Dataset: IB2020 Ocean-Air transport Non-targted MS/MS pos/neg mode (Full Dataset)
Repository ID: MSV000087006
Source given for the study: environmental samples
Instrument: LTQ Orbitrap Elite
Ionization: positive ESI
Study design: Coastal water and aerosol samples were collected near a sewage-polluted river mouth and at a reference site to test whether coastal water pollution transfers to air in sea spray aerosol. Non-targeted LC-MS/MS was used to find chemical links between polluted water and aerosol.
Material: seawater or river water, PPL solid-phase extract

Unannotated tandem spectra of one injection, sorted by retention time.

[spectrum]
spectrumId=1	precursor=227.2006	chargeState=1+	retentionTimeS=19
m/z	Abundance
55.979	1
57.928	1
95.085	2
96.080	1
100.112	4
114.090	1
171.117	1
181.085	1
183.079	1
195.929	1
199.111	2
209.164	8
227.199	100

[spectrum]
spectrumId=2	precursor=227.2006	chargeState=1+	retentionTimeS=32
m/z	Abundance
59.909	1
60.929	1
64.990	1
100.112	4
108.900	1
135.080	1
171.081	1
199.112	2
200.197	1
209.096	1
209.164	9
227.200	100

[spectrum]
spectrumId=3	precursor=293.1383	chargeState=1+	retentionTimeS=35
m/z	Abundance
80.947	100
82.944	25
138.906	2
222.919	3
250.914	24
252.912	9
293.134	12

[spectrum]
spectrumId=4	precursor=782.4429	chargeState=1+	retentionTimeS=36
m/z	Abundance
80.947	24
196.864	24
198.861	27
254.823	58
256.820	100
258.817	36
312.781	15
314.778	36
316.775	19
370.740	9
372.737	29
374.733	26
430.695	12
432.692	15

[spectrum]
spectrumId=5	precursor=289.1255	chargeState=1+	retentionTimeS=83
m/z	Abundance
70.065	1
72.080	1
116.071	1
169.133	1
190.106	25
243.138	1
243.173	1
257.115	1
261.083	1
271.069	1
271.109	1
271.126	1
271.166	1
289.124	100

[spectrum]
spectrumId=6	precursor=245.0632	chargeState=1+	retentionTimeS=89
m/z	Abundance
103.038	1
126.012	1
132.065	1
140.107	1
146.081	2
187.057	2
217.055	1
217.100	1
227.106	1
235.066	1
245.062	100

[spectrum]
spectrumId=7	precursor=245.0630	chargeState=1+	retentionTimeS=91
m/z	Abundance
126.011	1
146.081	3
185.094	1
187.057	2
199.110	1
217.055	1
227.105	1
245.063	100

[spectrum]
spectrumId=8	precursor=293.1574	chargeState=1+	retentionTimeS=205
m/z	Abundance
105.033	3
153.110	2
171.120	81
172.124	6
262.106	5
275.146	5
293.156	100

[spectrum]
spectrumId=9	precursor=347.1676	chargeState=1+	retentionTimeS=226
m/z	Abundance
347.166	100
347.201	11

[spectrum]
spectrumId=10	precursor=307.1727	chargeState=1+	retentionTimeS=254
m/z	Abundance
185.136	100
186.139	9
198.031	5
307.172	76

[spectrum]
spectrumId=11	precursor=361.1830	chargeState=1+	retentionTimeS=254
m/z	Abundance
361.147	100
361.179	79

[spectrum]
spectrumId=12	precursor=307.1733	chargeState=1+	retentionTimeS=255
m/z	Abundance
164.070	4
185.136	100
186.139	7
307.172	85

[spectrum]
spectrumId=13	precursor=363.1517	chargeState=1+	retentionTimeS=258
m/z	Abundance
303.135	1
331.128	1
331.166	1
363.151	100

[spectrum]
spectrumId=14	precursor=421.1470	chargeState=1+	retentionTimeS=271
m/z	Abundance
389.169	1
421.146	100

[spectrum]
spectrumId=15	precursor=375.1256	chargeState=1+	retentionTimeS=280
m/z	Abundance
303.176	1
375.124	100

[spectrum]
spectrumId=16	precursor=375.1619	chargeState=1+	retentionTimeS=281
m/z	Abundance
303.177	1
375.159	100

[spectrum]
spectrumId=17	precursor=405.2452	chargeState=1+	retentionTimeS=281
m/z	Abundance
405.206	17
405.245	100

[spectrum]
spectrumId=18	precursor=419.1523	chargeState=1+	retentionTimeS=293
m/z	Abundance
419.138	56
419.193	100

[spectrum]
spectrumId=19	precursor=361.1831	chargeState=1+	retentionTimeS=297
m/z	Abundance
174.076	1
228.195	3
234.096	1
287.146	10
288.150	2
288.216	1
344.150	1
361.181	100

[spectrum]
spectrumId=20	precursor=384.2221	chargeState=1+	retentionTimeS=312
m/z	Abundance
69.026	4
101.059	11
117.054	14
139.925	4
152.171	4
155.169	4
179.848	4
182.843	6
187.782	4
261.290	6
384.216	100

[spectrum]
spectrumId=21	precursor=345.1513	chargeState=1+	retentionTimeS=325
m/z	Abundance
99.044	2
100.047	1
144.101	1
243.100	1
271.133	1
285.115	1
285.146	1
299.164	1
313.120	1
313.145	1
314.139	1
327.126	1
327.162	2
345.151	100

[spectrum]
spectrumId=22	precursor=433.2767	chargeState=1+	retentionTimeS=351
m/z	Abundance
432.001	1
433.236	24
433.280	100

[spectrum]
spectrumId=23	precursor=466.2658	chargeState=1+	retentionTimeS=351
m/z	Abundance
110.072	13
117.003	11
156.102	20
166.061	10
187.113	10
220.107	78
249.245	11
293.160	100
302.173	10
321.154	26
380.099	11
447.283	56
448.282	21
455.998	16

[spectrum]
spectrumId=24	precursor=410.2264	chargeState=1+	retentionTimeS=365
m/z	Abundance
154.086	1
164.107	1
208.132	1
236.163	1
310.174	1
372.252	1
373.256	1
380.214	1
410.226	100

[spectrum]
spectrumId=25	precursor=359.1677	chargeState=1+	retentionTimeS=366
m/z	Abundance
99.044	1
287.182	2
324.215	1
359.165	100

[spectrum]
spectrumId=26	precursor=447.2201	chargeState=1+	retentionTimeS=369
m/z	Abundance
328.739	1
331.165	1
389.254	1
432.000	1
447.217	100

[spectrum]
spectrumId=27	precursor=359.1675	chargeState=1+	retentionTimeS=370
m/z	Abundance
359.166	26
359.203	100

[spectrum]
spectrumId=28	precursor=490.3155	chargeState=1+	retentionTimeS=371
m/z	Abundance
110.096	41
416.315	17
472.304	62
479.996	3
490.319	100

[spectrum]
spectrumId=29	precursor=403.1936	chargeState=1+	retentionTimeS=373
m/z	Abundance
224.163	1
256.189	6
331.208	1
403.190	100

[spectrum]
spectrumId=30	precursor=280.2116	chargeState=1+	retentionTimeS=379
m/z	Abundance
60.006	41
196.094	53
220.097	69
234.149	53
236.024	54
248.091	90
248.128	100
248.838	41
252.103	74
260.025	88
262.144	48
262.180	55
264.020	74
278.036	62
